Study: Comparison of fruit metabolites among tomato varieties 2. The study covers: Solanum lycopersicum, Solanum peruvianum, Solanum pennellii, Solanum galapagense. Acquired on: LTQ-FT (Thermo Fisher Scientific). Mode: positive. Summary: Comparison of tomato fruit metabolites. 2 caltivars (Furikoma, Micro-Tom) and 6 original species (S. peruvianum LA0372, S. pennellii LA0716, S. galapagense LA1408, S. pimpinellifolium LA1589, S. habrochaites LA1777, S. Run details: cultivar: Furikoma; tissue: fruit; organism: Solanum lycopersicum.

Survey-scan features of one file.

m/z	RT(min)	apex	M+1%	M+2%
271.188	34.11	8.1e4	15	-
266.230	34.11	4.6e4	-	-
266.233	34.14	4.6e5	13	-
235.180	34.16	4.0e5	-	-
266.233	34.24	3.4e5	-	-
249.206	34.27	3.1e5	-	-
376.038	34.32	4.5e5	15	-
235.180	34.32	4.3e5	13	-
266.233	34.35	1.5e5	-	-
253.086	34.48	2.6e6	16	1
505.165	34.48	2.2e5	32	-
861.361	34.48	3.9e4	60	-
254.090	34.58	1.5e5	-	-
253.086	34.63	3.3e5	-	-
235.181	34.65	3.9e5	-	-
253.086	34.70	1.3e5	-	-
266.233	34.70	6.9e4	-	-
235.181	34.73	4.8e5	1	-
378.035	34.73	4.5e5	-	-
380.033	34.73	1.3e5	-	-
236.184	34.73	6.7e4	-	-
378.036	34.78	4.5e5	-	-
266.233	34.78	6.7e4	-	-
379.039	34.89	6.5e4	-	-
235.181	35.00	4.5e5	2	-
249.206	35.03	5.0e4	-	-
378.035	35.08	4.7e5	-	-
266.233	35.11	6.4e4	-	-
235.181	35.16	4.5e5	-	-
235.181	35.32	4.4e5	-	-
235.181	35.38	4.8e5	13	-
378.035	35.51	4.9e5	-	-
235.181	35.51	4.8e5	12	-
249.206	35.62	4.3e4	-	-
235.181	35.70	4.5e5	15	-
610.285	35.72	1.7e5	-	-
235.181	35.83	4.7e5	-	-
235.183	35.86	4.1e4	-	-
236.184	36.02	7.3e4	-	-
235.181	36.12	5.0e5	-	-
780.556	36.15	1.8e5	-	-
379.039	36.15	7.7e4	-	-
235.181	36.17	4.8e5	-	-
266.233	36.17	4.2e4	-	-
249.206	36.20	3.9e4	-	-
327.009	36.28	1.2e5	8	101
811.419	36.33	9.4e4	-	-
810.918	36.41	2.0e5	-	-
377.042	36.41	7.5e4	-	-
235.181	36.43	5.0e5	-	-
781.559	36.43	9.1e4	-	-
782.553	36.51	4.6e4	-	-
236.184	36.54	6.9e4	-	-
376.042	36.54	3.8e4	-	-
782.552	36.62	5.0e4	-	-
378.039	36.67	3.9e4	-	-
235.181	36.70	4.7e5	11	-
236.184	36.78	6.8e4	-	-
236.185	36.83	6.9e4	-	-
266.233	36.83	4.3e4	-	-
235.181	36.94	4.7e5	-	-
236.184	37.01	6.8e4	-	-
235.181	37.12	4.5e5	-	-
478.294	37.12	4.4e4	28	-
235.181	37.20	5.0e5	-	-
235.181	37.30	5.0e5	-	-
235.181	37.44	5.1e5	-	-
782.552	37.44	5.3e4	54	45
609.292	37.67	3.9e4	-	-
235.181	37.70	5.1e5	14	-
377.042	37.70	7.3e4	-	-
379.039	37.78	6.8e4	-	-
235.183	37.86	4.7e4	-	-
266.233	37.86	4.0e4	-	-
235.181	37.88	5.0e5	13	-
415.213	38.04	1.4e5	21	-
432.239	38.04	7.5e4	25	-
1023.491	38.04	5.5e4	58	18
790.246	38.04	4.8e4	35	94
235.181	38.12	5.1e5	-	-
782.552	38.17	5.7e4	-	-
236.184	38.20	6.9e4	-	-
378.039	38.36	4.0e4	-	-
782.571	38.38	4.9e5	-	-
235.181	38.46	4.7e5	-	-
783.575	38.46	2.4e5	-	-
235.179	38.59	5.5e4	-	-
236.184	38.65	7.8e4	-	-
235.181	38.75	5.1e5	-	-
520.341	38.81	8.0e4	21	-
1118.733	38.89	4.5e4	-	-
235.181	38.91	5.2e5	-	-
379.039	39.02	6.9e4	-	-
782.552	39.07	5.6e4	-	-
378.039	39.34	4.0e4	-	-
235.181	39.37	5.6e5	2	-
1101.699	39.39	5.1e4	-	-
782.552	39.47	5.2e4	-	-
784.570	39.50	6.6e4	-	-
379.040	39.55	5.3e4	15	-
235.181	39.58	5.5e5	13	-
235.181	39.66	4.9e5	15	-
520.342	39.66	7.4e4	24	-
236.185	39.77	6.4e4	10	-
378.039	39.77	3.9e4	-	-
454.295	39.96	5.3e4	-	-
235.181	40.04	5.4e5	-	-
378.040	40.07	4.3e4	-	-
469.355	40.07	4.1e4	28	-
235.181	40.09	5.0e5	-	-
379.040	40.09	6.4e4	-	-
236.184	40.34	7.2e4	-	-
235.181	40.42	5.6e5	-	-
379.039	40.44	7.7e4	-	-
235.183	40.47	4.5e4	-	-
236.184	40.52	6.8e4	-	-
235.181	40.65	4.9e5	-	-
540.613	40.65	1.1e5	8	-
338.343	40.70	9.0e4	24	-
235.181	40.75	5.5e5	14	-
235.181	41.03	4.9e5	-	-
338.343	41.03	1.3e5	24	-
235.181	41.18	4.8e5	15	-
235.181	41.25	5.5e5	-	-
540.948	41.25	8.9e4	-	-
541.283	41.45	4.1e4	-	-
338.343	41.48	1.6e5	24	-
786.596	41.48	4.2e4	27	-
235.181	41.53	5.5e5	13	-
784.557	41.53	4.0e4	-	-
236.184	41.77	6.6e4	-	-
377.042	41.92	7.6e4	-	-
235.181	41.97	5.7e5	13	-
235.181	42.23	5.9e5	-	-
785.593	42.28	2.5e5	-	-
378.040	42.34	3.9e4	-	-
784.588	42.36	6.0e5	-	-
235.181	42.36	5.7e5	13	-
551.428	42.39	8.2e4	-	-
236.185	42.61	6.8e4	-	-
236.184	42.69	7.4e4	-	-
379.041	42.71	5.5e4	-	-
496.342	42.98	7.3e4	22	-
378.040	43.32	4.0e4	-	-
235.181	43.42	5.9e5	12	-
377.043	43.42	7.8e4	-	-
613.487	43.50	9.4e4	-	-
236.184	43.52	7.0e4	-	-
377.043	43.57	7.9e4	-	-
937.596	43.57	6.8e4	48	-
775.541	43.60	9.9e4	43	14
759.558	43.60	4.3e4	-	-
614.490	43.60	3.8e4	22	-
954.623	43.63	4.2e4	-	-
235.181	43.78	5.7e5	13	-
759.576	43.89	4.5e5	-	-
758.554	43.96	1.1e5	-	-
377.044	43.99	5.8e4	-	-
235.181	44.15	5.9e5	12	-
758.572	44.17	1.0e6	-	-
760.581	44.17	1.1e5	-	-
378.040	44.23	4.2e4	-	-
236.184	44.28	8.0e4	-	-
759.558	44.28	4.8e4	-	-
236.184	44.61	8.0e4	-	-
235.181	44.72	5.8e5	-	-
235.181	44.92	5.7e5	-	-
235.181	45.00	5.9e5	-	-
379.040	45.05	7.4e4	-	-
236.184	45.31	8.1e4	-	-
610.292	45.46	1.1e5	-	-
380.033	45.51	1.6e5	-	-
377.043	45.51	8.4e4	-	-
235.181	45.54	6.3e5	13	-
379.040	45.59	7.6e4	-	-
915.611	45.80	8.0e4	51	-
754.561	45.82	4.5e4	-	-
932.637	45.85	7.4e4	-	-
592.504	45.87	5.9e4	-	-
378.040	45.95	4.2e4	-	-
753.556	45.98	1.3e5	-	-
236.185	45.98	7.7e4	-	-
591.501	46.00	1.2e5	-	-
236.184	46.03	8.5e4	-	-
933.640	46.03	4.0e4	-	-
757.562	46.13	1.4e5	-	-
236.185	46.16	7.7e4	-	-
235.181	46.29	6.4e5	-	-
756.558	46.29	3.2e5	-	-
236.184	46.44	7.6e4	-	-
235.181	46.52	6.1e5	13	-
236.184	46.69	7.1e4	-	-
378.041	46.72	4.1e4	-	-
235.181	46.77	5.6e5	-	-
379.040	46.79	7.4e4	-	-
236.185	46.87	6.9e4	-	-
379.040	47.00	7.5e4	-	-
716.509	47.00	4.8e4	38	-
756.540	47.00	4.1e4	-	-
235.181	47.02	5.9e5	14	-
